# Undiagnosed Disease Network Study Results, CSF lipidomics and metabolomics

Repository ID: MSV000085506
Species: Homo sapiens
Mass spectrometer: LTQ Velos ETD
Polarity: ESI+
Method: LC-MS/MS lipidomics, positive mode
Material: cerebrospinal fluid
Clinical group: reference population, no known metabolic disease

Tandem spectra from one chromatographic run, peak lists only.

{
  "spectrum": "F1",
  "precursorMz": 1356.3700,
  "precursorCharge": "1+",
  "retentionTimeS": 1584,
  "masses": [1356.350, 431.164, 357.012, 430.162, 429.157, 355.083, 356.056, 432.157, 505.220, 357.997, 433.149, 359.063, 504.175, 342.069, 341.050, 506.124, 343.074, 507.191, 1339.401, 281.052, 283.043, 503.268, 344.120, 282.098, 327.038, 1338.482, 345.093, 329.030],
  "heights": [100, 7, 6, 5, 4, 4, 4, 3, 3, 3, 2, 2, 2, 2, 2, 2, 2, 2, 1, 1, 1, 1, 1, 1, 1, 1, 1, 1]
}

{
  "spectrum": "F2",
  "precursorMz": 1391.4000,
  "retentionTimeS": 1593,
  "masses": [1373.845, 1326.089, 1346.251, 1356.124, 1331.080, 1372.940, 1333.115, 1306.974, 1372.003, 1042.814, 1328.623, 1056.402, 1353.261, 1354.984, 676.329, 1347.993, 1088.191, 1112.941, 1057.245, 1331.889, 1185.903, 1164.071, 737.181, 1158.348, 1343.984, 1363.053, 1361.382, 1022.897],
  "heights": [100, 69, 59, 52, 42, 40, 40, 34, 27, 24, 23, 22, 21, 19, 18, 18, 17, 17, 17, 17, 16, 15, 13, 13, 13, 13, 13, 13]
}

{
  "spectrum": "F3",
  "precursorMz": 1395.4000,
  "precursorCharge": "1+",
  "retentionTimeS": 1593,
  "masses": [1376.613, 1144.162, 1385.825, 1355.219, 1310.592, 1279.731, 1378.040, 1155.904, 1131.143, 1332.663, 1349.911, 1335.238, 1340.795, 1337.180, 997.846, 1192.096, 1201.975, 1124.047, 1062.244, 1335.975, 1360.062, 343.211, 1041.884, 1321.058, 941.798, 1339.906, 1047.219, 1371.453],
  "heights": [100, 67, 60, 49, 46, 42, 39, 37, 36, 35, 32, 30, 25, 24, 23, 21, 20, 18, 18, 17, 14, 14, 13, 13, 13, 13, 12, 12]
}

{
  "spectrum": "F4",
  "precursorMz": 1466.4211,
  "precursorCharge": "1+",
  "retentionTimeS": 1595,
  "masses": [1411.809, 1021.926, 1407.556, 1345.311, 1448.193, 1067.050, 1322.792, 1376.638, 1181.013, 1381.695, 1435.805, 1423.935, 1408.815, 1448.990, 1362.696, 591.989, 1418.316, 1138.600, 1403.139],
  "heights": [100, 76, 72, 68, 67, 64, 60, 55, 50, 45, 44, 41, 40, 36, 32, 30, 29, 22, 19]
}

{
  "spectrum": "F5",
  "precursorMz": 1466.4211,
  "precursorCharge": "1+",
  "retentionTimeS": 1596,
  "masses": [1447.004, 1449.263, 1351.171, 573.629, 1449.985, 1440.429, 1117.746, 1416.606, 637.230, 1361.529, 1432.030, 1447.681, 1415.528, 1007.665, 1403.989, 1048.772, 1430.781, 1393.841, 1333.907, 839.649, 1223.189, 1435.904, 1437.980, 961.693],
  "heights": [100, 59, 45, 40, 36, 31, 30, 30, 29, 27, 23, 22, 22, 21, 19, 19, 19, 17, 16, 14, 14, 14, 13, 7]
}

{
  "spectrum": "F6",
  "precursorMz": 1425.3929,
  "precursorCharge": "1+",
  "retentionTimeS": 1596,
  "masses": [281.052, 221.085, 149.045, 225.044, 341.019, 355.071, 299.063, 285.010, 359.029, 207.033, 267.000, 147.066, 342.019, 282.052, 239.096, 222.085, 356.072, 415.038, 400.986, 283.049, 326.966, 344.978, 357.071, 209.012, 324.987, 226.044, 265.022, 300.060],
  "heights": [100, 91, 70, 64, 62, 47, 42, 37, 37, 34, 31, 30, 25, 20, 20, 18, 17, 15, 15, 14, 14, 13, 11, 11, 10, 10, 10, 10]
}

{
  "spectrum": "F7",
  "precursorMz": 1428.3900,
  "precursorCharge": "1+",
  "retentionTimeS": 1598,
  "masses": [355.030, 429.070, 431.070, 430.058, 503.063, 356.047, 357.010, 341.004, 505.122, 504.132, 342.019, 325.048, 432.081, 342.969, 326.950, 506.174, 1410.104, 433.006, 326.047, 358.046, 415.047, 1394.137, 1411.391, 359.086, 369.063, 417.020, 344.068, 344.966],
  "heights": [100, 95, 76, 73, 59, 56, 55, 54, 39, 38, 27, 26, 25, 24, 17, 16, 14, 12, 12, 11, 10, 9, 9, 9, 7, 7, 7, 7]
}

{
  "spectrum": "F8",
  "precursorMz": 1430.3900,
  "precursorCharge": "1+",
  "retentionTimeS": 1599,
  "masses": [149.046, 281.051, 221.085, 796.234, 341.019, 225.045, 838.393, 499.178, 986.322, 656.033, 287.010, 393.109, 787.833, 1054.005, 231.268, 455.764, 549.113, 282.958, 925.898, 571.705, 105.070, 130.036, 172.079],
  "heights": [100, 85, 66, 44, 43, 42, 41, 38, 38, 37, 35, 35, 34, 33, 33, 33, 33, 32, 31, 31, 30, 29, 26]
}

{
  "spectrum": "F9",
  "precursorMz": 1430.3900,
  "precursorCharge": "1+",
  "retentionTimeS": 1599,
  "masses": [431.137, 429.108, 357.069, 430.152, 355.048, 356.072, 505.163, 432.071, 342.109, 433.125, 343.019, 506.147, 358.063, 504.122, 341.017, 507.127, 344.045, 502.981, 329.055, 434.124, 327.020, 359.126, 417.094, 326.056, 579.283, 324.982, 1396.722, 328.095],
  "heights": [100, 94, 91, 70, 68, 58, 55, 54, 45, 44, 44, 38, 37, 35, 32, 29, 26, 23, 18, 16, 15, 15, 14, 13, 13, 12, 11, 11]
}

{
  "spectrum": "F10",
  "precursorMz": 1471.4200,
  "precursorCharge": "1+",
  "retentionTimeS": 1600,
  "masses": [1410.896, 1452.758, 1386.898, 1418.408, 953.448, 1420.827, 1420.222, 1406.810, 1271.867, 1365.053, 1417.056, 1411.982, 1407.752, 342.025, 579.194, 1440.928],
  "heights": [100, 75, 47, 44, 42, 40, 30, 29, 27, 22, 19, 16, 16, 12, 11, 6]
}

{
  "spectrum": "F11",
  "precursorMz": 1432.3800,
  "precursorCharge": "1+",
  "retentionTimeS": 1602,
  "masses": [431.054, 357.073, 358.164, 356.167, 433.078, 430.033, 432.061, 507.304, 429.160, 355.101],
  "heights": [100, 94, 60, 54, 53, 51, 45, 37, 32, 30]
}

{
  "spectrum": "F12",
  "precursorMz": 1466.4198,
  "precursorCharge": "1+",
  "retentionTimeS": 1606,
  "masses": [1359.036, 1323.633, 1391.972, 1452.069, 1381.798, 1251.991, 1430.550, 1416.167, 1408.225, 1447.652, 1413.838, 1446.909, 1075.688, 1418.076, 1448.906],
  "heights": [100, 94, 91, 83, 81, 75, 72, 56, 54, 51, 48, 48, 25, 22, 18]
}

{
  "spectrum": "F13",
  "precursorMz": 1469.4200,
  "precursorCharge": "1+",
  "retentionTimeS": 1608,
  "masses": [1450.076, 1371.484, 1417.818, 1411.150, 1384.670, 1452.235, 1449.442, 1419.894, 1407.943, 1395.207, 1408.552, 1413.856, 1386.153, 1466.461, 842.603, 1432.820, 1251.195, 871.913, 1441.620, 1422.882, 1383.489, 959.017, 1085.022, 1439.867, 1248.013, 1421.276, 926.617, 1450.818],
  "heights": [100, 95, 72, 69, 52, 48, 46, 39, 37, 32, 31, 30, 29, 28, 28, 28, 26, 24, 23, 21, 21, 21, 18, 17, 17, 15, 14, 13]
}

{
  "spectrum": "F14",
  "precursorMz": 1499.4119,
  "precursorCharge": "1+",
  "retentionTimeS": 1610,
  "masses": [281.052, 221.085, 149.045, 341.019, 225.043, 299.062, 355.071, 207.033, 285.010, 359.029, 267.000, 147.066, 282.052, 342.020, 400.985, 344.978, 326.966, 415.037, 239.095, 356.071, 209.012, 222.085, 300.064, 324.986, 286.009, 226.044, 343.018, 401.985],
  "heights": [100, 96, 70, 68, 67, 46, 45, 41, 39, 34, 32, 31, 26, 23, 22, 18, 17, 17, 17, 16, 15, 14, 12, 12, 11, 10, 10, 10]
}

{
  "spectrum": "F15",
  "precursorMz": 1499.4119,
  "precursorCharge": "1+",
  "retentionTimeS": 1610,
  "masses": [281.051, 221.085, 341.018, 225.043, 149.045, 299.062, 355.071, 207.033, 359.029, 285.010, 267.000, 147.066, 400.986, 239.095, 415.038, 282.051, 326.967, 344.976, 342.020, 356.071, 222.086, 209.012, 300.061, 360.029, 283.031, 265.020, 208.032, 286.010],
  "heights": [100, 82, 65, 57, 54, 44, 40, 36, 35, 33, 32, 28, 24, 18, 16, 16, 16, 15, 13, 12, 11, 11, 9, 9, 8, 7, 7, 7]
}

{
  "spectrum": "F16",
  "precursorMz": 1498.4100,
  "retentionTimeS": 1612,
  "masses": [429.071, 355.064, 503.101, 340.998, 325.022, 415.018, 577.229, 326.984, 369.102, 359.112, 1465.078, 502.466, 1481.058],
  "heights": [100, 69, 48, 28, 13, 10, 7, 6, 4, 3, 2, 2, 2]
}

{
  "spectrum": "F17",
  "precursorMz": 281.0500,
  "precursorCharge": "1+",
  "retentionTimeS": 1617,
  "masses": [281.052, 150.027, 197.809, 124.030],
  "heights": [100, 6, 4, 3]
}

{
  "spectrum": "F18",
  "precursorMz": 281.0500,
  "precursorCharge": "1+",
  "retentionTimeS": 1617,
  "masses": [207.086, 245.209, 206.183, 205.152, 264.117, 168.212, 150.071, 223.275, 181.146, 203.114, 221.210, 207.763, 148.940, 166.050, 195.114, 198.233, 123.158, 239.010, 186.045, 141.074, 120.852, 224.156, 163.019, 269.221, 196.143, 249.174, 254.117],
  "heights": [100, 30, 27, 21, 11, 11, 10, 10, 9, 8, 8, 7, 7, 7, 5, 5, 5, 5, 4, 4, 3, 3, 3, 2, 2, 2, 2]
}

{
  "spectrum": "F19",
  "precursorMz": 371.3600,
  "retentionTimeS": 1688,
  "masses": [371.359, 147.117, 244.214, 148.121, 162.136, 216.183, 261.249, 136.120, 258.231, 150.136, 260.247, 204.182, 109.101, 95.086, 161.134, 202.167, 149.132, 259.232, 289.278, 110.105, 245.218, 164.152, 217.185, 230.199, 134.104, 176.152, 275.263, 124.120],
  "heights": [100, 2, 2, 2, 2, 2, 2, 1, 1, 1, 1, 1, 1, 1, 1, 1, 1, 1, 1, 1, 1, 1, 1, 1, 1, 1, 1, 1]
}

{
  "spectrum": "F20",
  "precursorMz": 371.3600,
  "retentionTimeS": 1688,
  "masses": [244.196, 162.167, 259.200, 260.262, 245.268, 135.085, 234.217, 258.231, 288.284, 216.194, 235.299, 261.277, 275.289, 161.137, 274.279, 289.256, 190.191, 204.159, 230.216, 147.152, 176.164, 148.130, 149.129, 243.294, 205.179, 163.138, 203.150, 217.271],
  "heights": [100, 68, 68, 67, 63, 57, 55, 53, 52, 50, 49, 49, 49, 48, 48, 47, 46, 45, 43, 40, 40, 39, 38, 38, 35, 34, 32, 31]
}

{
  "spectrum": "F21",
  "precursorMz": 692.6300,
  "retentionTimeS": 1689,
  "masses": [674.697, 675.524, 370.417, 371.317, 657.151, 414.323, 369.374, 676.556, 634.409, 657.984, 413.271, 684.399, 607.527, 651.015, 632.498, 436.178, 608.238, 569.730, 664.355, 505.380, 454.712, 649.055, 426.268, 647.670, 302.165, 633.308, 412.421, 603.099],
  "heights": [100, 95, 33, 32, 27, 27, 20, 17, 14, 14, 11, 11, 7, 7, 7, 7, 6, 6, 6, 6, 6, 5, 5, 5, 4, 4, 4, 4]
}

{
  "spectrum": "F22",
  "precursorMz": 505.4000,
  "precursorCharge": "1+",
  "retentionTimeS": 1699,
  "masses": [497.085, 488.339, 487.466, 407.293, 253.118, 445.374, 282.007, 446.349, 447.380, 283.119, 496.235, 333.157, 281.140, 417.027, 489.246, 299.050, 425.394, 223.174, 321.218, 269.050, 469.427, 209.246, 277.239, 429.315, 395.192, 311.335, 357.377, 463.424],
  "heights": [100, 66, 54, 24, 24, 19, 19, 13, 12, 11, 11, 11, 10, 10, 9, 9, 8, 8, 7, 7, 7, 7, 6, 6, 6, 6, 6, 5]
}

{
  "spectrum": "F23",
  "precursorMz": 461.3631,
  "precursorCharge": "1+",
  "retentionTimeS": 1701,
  "masses": [289.068, 141.084, 303.118, 155.108, 307.161, 99.076, 85.118, 321.183, 149.009, 443.347, 113.112, 401.308, 301.984, 167.131, 403.220],
  "heights": [100, 82, 82, 63, 44, 43, 42, 29, 14, 8, 7, 3, 3, 3, 3]
}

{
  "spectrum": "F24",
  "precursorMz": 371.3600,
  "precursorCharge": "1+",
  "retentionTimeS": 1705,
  "masses": [244.220, 260.254, 288.275, 258.247, 274.274, 259.257, 245.243, 234.246, 204.215, 162.185, 135.151, 190.161, 289.277, 161.154, 136.157, 243.226, 203.195, 205.186, 216.194, 230.264, 176.155, 149.142, 261.319, 147.195, 217.251, 163.184, 220.245, 175.164],
  "heights": [100, 65, 61, 53, 53, 50, 48, 46, 46, 42, 41, 40, 40, 39, 38, 38, 38, 36, 36, 35, 35, 34, 34, 33, 30, 29, 27, 26]
}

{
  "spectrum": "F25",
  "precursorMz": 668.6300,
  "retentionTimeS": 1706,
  "masses": [370.303, 371.371, 369.368, 651.476, 311.275, 650.456, 659.748, 283.260, 610.764, 660.356, 606.517, 613.201, 632.951, 629.449, 546.869, 583.984, 413.408, 633.731, 598.320, 652.326, 416.128, 563.217, 483.292, 340.345, 318.197],
  "heights": [100, 77, 35, 25, 24, 21, 17, 14, 7, 6, 5, 4, 4, 4, 3, 3, 3, 3, 3, 3, 3, 3, 3, 2, 2]
}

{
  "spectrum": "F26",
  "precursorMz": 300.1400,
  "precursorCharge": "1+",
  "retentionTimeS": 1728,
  "masses": [282.244, 240.298, 283.292, 272.230, 254.200, 245.067, 242.236, 140.187, 266.255, 225.169, 168.164],
  "heights": [100, 76, 60, 46, 34, 20, 16, 11, 11, 10, 8]
}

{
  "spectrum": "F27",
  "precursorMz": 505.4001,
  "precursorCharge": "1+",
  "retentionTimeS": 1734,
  "masses": [505.394, 488.450, 496.895, 487.342, 447.246, 445.267, 421.082, 419.755, 283.052, 253.057, 497.537, 446.088, 448.307, 469.522, 281.008, 470.469, 387.101, 462.454, 449.200, 468.668, 460.448, 385.257, 464.167, 417.056, 389.308, 351.339, 199.019, 370.838],
  "heights": [100, 56, 47, 44, 28, 22, 13, 13, 10, 10, 7, 7, 7, 7, 7, 6, 6, 6, 6, 5, 5, 5, 5, 5, 5, 4, 4, 4]
}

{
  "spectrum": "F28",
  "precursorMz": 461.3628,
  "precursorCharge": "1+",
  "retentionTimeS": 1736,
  "masses": [289.107, 303.082, 141.074, 155.077, 85.089, 99.073, 307.139, 321.147, 148.962, 403.136, 443.299, 113.058, 401.123, 288.084, 167.092, 344.919, 301.016],
  "heights": [100, 85, 81, 61, 46, 42, 37, 30, 10, 9, 7, 6, 5, 4, 3, 3, 2]
}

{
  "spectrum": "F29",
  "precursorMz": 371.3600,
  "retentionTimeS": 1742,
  "masses": [244.215, 260.262, 258.242, 274.265, 288.296, 243.237, 216.227, 259.273, 161.155, 230.250, 204.193, 245.208, 234.263, 190.184, 162.148, 149.178, 147.114, 176.173, 135.134, 206.223, 148.121, 203.181, 220.243, 257.249, 314.312, 175.185, 189.180, 215.206],
  "heights": [100, 68, 58, 47, 45, 42, 41, 36, 34, 33, 33, 33, 32, 31, 30, 28, 28, 26, 26, 25, 25, 25, 25, 24, 24, 24, 24, 23]
}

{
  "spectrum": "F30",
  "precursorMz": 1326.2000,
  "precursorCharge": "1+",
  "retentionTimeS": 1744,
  "masses": [1296.192, 1307.657, 1267.884, 674.842, 1308.741, 1264.442, 1317.949, 1241.400, 673.572, 1297.942, 1206.646, 702.081, 1265.896, 1316.776, 1311.917, 1250.158, 1289.806, 1119.946, 790.951, 1194.933, 1269.933, 902.669, 1300.070, 1284.058, 1174.222, 1235.743, 1287.688, 1273.476],
  "heights": [100, 73, 50, 43, 42, 40, 32, 26, 25, 24, 22, 22, 21, 21, 21, 20, 19, 19, 18, 17, 16, 16, 15, 15, 14, 14, 14, 13]
}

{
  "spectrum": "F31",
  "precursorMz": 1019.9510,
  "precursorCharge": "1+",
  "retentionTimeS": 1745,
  "masses": [369.294, 651.604, 737.693, 731.650, 649.584, 689.633, 663.602, 697.676, 743.736, 717.695, 367.292, 723.749, 811.695, 363.283, 369.952, 287.218, 703.697, 449.438, 757.729, 243.196],
  "heights": [100, 31, 30, 15, 13, 5, 4, 4, 4, 4, 3, 3, 3, 3, 3, 2, 2, 2, 2, 2]
}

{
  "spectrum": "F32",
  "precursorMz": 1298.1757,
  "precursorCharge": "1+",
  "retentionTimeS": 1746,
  "masses": [1279.024, 1282.036, 1280.782, 1262.167, 1248.911, 1279.836, 1288.142, 1267.051, 1254.400, 1223.873, 1176.637, 1238.857, 1263.128],
  "heights": [100, 31, 29, 26, 22, 19, 17, 13, 12, 11, 10, 8, 7]
}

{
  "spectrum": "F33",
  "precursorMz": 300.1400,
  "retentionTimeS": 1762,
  "masses": [282.215, 245.250, 264.148, 171.136, 241.203, 251.268, 266.235, 188.959, 123.086, 183.127, 258.268],
  "heights": [100, 43, 40, 32, 31, 30, 23, 13, 10, 8, 8]
}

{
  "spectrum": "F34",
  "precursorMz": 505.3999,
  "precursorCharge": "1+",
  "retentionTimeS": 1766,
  "masses": [505.406, 487.429, 488.325, 447.017, 496.679, 497.340, 387.083, 445.071, 252.962, 448.280, 282.014, 274.124, 445.787, 392.941, 268.874, 469.029, 388.149, 285.162, 385.260, 228.069, 463.299, 384.655, 470.247, 398.955, 367.233, 438.060, 461.026, 283.196],
  "heights": [100, 47, 46, 38, 26, 19, 15, 12, 10, 8, 8, 8, 7, 7, 7, 7, 6, 6, 6, 6, 5, 5, 5, 5, 5, 5, 4, 4]
}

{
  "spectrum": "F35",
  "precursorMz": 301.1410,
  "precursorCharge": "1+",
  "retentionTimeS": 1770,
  "masses": [301.146, 301.201, 301.188],
  "heights": [100, 1, 1]
}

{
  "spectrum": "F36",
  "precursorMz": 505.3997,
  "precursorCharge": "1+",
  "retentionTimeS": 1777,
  "masses": [488.264, 487.081, 447.306, 496.766, 445.106, 497.513, 420.760, 446.314, 387.110, 469.154, 253.147, 281.104, 301.007, 343.225, 371.100, 347.953, 449.287, 393.331, 471.576, 470.227, 428.331, 464.142, 313.205, 416.940, 373.344, 413.190, 387.809, 419.937],
  "heights": [100, 87, 70, 69, 61, 29, 27, 23, 22, 21, 20, 16, 12, 12, 12, 11, 11, 10, 10, 10, 10, 9, 9, 9, 9, 8, 8, 8]
}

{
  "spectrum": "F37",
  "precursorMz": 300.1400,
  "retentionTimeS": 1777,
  "masses": [177.900, 283.222, 282.156, 240.123, 255.154, 183.164, 180.032, 255.880, 131.925, 258.145, 94.870],
  "heights": [100, 98, 57, 27, 19, 19, 18, 17, 17, 12, 10]
}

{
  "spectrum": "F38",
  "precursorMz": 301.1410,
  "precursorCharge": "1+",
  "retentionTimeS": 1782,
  "masses": [245.077],
  "heights": [100]
}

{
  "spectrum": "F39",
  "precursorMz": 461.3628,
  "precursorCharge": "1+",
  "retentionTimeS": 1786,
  "masses": [289.136, 303.074, 141.063, 155.066, 99.067, 85.080, 307.159, 321.149, 149.048, 113.077, 83.098, 403.148, 443.398, 401.119, 343.173, 301.366, 442.661, 97.134, 444.256],
  "heights": [100, 93, 90, 67, 46, 44, 42, 35, 12, 9, 9, 7, 7, 6, 4, 3, 3, 3, 2]
}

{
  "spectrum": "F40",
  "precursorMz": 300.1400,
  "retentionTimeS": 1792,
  "masses": [245.035, 216.194, 259.019, 277.902, 155.006, 282.199, 281.305, 219.969, 242.263, 178.166, 185.134, 180.125, 212.957, 199.181, 258.320],
  "heights": [100, 26, 23, 17, 16, 15, 15, 15, 13, 12, 11, 9, 8, 6, 6]
}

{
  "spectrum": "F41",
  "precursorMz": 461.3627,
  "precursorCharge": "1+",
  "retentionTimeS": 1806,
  "masses": [289.130, 303.057, 141.104, 155.150, 99.080, 307.163, 85.091, 321.163, 149.054, 443.280, 83.110, 403.068, 288.000, 401.305, 167.052, 97.113, 377.057],
  "heights": [100, 90, 77, 62, 39, 39, 36, 32, 10, 9, 6, 6, 5, 3, 3, 2, 2]
}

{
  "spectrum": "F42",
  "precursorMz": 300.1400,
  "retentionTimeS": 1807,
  "masses": [241.932, 245.154, 283.276, 254.273, 282.232, 240.088, 257.980, 189.167, 199.231, 240.884],
  "heights": [100, 86, 84, 63, 59, 43, 41, 27, 26, 20]
}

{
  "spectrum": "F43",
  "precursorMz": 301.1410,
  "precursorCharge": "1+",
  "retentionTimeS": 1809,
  "masses": [301.146, 301.201, 301.188],
  "heights": [100, 1, 1]
}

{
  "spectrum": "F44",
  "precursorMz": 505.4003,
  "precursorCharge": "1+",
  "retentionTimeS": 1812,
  "masses": [496.834, 488.391, 447.290, 487.379, 445.191, 497.500, 469.032, 252.947, 387.316, 463.051, 420.174, 421.048, 448.141, 385.333, 437.046, 417.355, 194.069, 389.135, 223.267, 371.219, 282.990, 431.339, 281.017, 449.328, 343.293, 444.546, 461.268, 388.241],
  "heights": [100, 97, 58, 58, 48, 36, 25, 24, 23, 22, 21, 21, 17, 17, 14, 13, 13, 13, 13, 13, 12, 12, 11, 10, 9, 9, 8, 7]
}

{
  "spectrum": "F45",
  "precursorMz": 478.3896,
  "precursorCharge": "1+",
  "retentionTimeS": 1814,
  "masses": [461.224, 460.263, 419.208, 447.242, 418.291, 420.220, 415.006, 421.173, 433.385, 362.004, 363.109, 393.944, 437.117, 361.017, 301.089, 417.349, 393.147, 397.107, 431.964, 446.300, 409.911, 392.299, 265.087, 353.193, 307.337, 443.132, 360.044, 469.775],
  "heights": [100, 91, 51, 46, 42, 30, 25, 24, 22, 17, 17, 16, 16, 15, 14, 14, 13, 13, 11, 11, 10, 10, 9, 8, 8, 7, 7, 7]
}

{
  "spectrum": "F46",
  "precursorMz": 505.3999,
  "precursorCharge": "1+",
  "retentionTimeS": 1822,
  "masses": [505.394, 496.735, 487.400, 488.324, 447.124, 252.916, 444.914, 497.385, 421.007, 283.099, 420.054, 469.478, 460.864, 387.068, 423.232, 448.047, 417.063, 388.176, 223.141, 429.438, 389.012, 403.325, 499.297, 463.479, 361.269, 439.396, 347.964, 450.269],
  "heights": [100, 53, 41, 34, 29, 21, 21, 19, 18, 14, 12, 12, 10, 10, 8, 7, 7, 6, 6, 6, 5, 5, 5, 5, 5, 5, 5, 4]
}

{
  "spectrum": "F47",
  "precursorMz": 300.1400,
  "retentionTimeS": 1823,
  "masses": [283.289, 282.199, 178.090, 255.043, 256.164, 245.246, 242.112, 107.107, 272.277, 106.141, 243.795, 254.175, 241.268, 232.294],
  "heights": [100, 54, 19, 12, 12, 12, 11, 11, 11, 9, 8, 7, 7, 3]
}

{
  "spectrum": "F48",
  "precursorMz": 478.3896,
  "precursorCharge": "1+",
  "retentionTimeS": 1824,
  "masses": [460.308, 461.259, 420.064, 433.182, 447.301, 418.363, 419.173, 442.353, 421.034, 438.234, 469.478, 437.038, 411.264, 423.027, 362.974, 393.763, 393.074, 362.093, 443.350, 296.276, 434.082, 293.200, 345.233, 226.119, 405.100, 446.366, 368.135, 279.197],
  "heights": [100, 73, 61, 55, 44, 38, 35, 22, 20, 19, 17, 17, 16, 15, 14, 11, 11, 11, 10, 10, 9, 8, 8, 8, 8, 8, 8, 7]
}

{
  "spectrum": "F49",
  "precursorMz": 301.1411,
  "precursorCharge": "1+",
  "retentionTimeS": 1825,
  "masses": [301.146, 301.185, 301.202],
  "heights": [100, 1, 1]
}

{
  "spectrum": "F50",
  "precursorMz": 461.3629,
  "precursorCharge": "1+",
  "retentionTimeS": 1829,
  "masses": [289.044, 303.076, 141.102, 155.101, 99.090, 85.084, 307.154, 321.160, 149.070, 443.325, 113.055, 83.065, 403.150, 401.171, 345.050, 167.044, 402.165, 301.153],
  "heights": [100, 83, 75, 59, 44, 43, 36, 30, 11, 7, 7, 6, 5, 4, 3, 3, 2, 2]
}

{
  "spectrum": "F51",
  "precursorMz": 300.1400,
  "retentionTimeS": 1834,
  "masses": [300.141, 245.112, 240.145, 229.999, 196.835, 239.263, 81.067, 193.187, 243.111, 188.031, 240.886, 214.954, 171.178, 198.985, 228.996],
  "heights": [100, 19, 9, 6, 5, 3, 3, 3, 3, 2, 2, 2, 1, 1, 1]
}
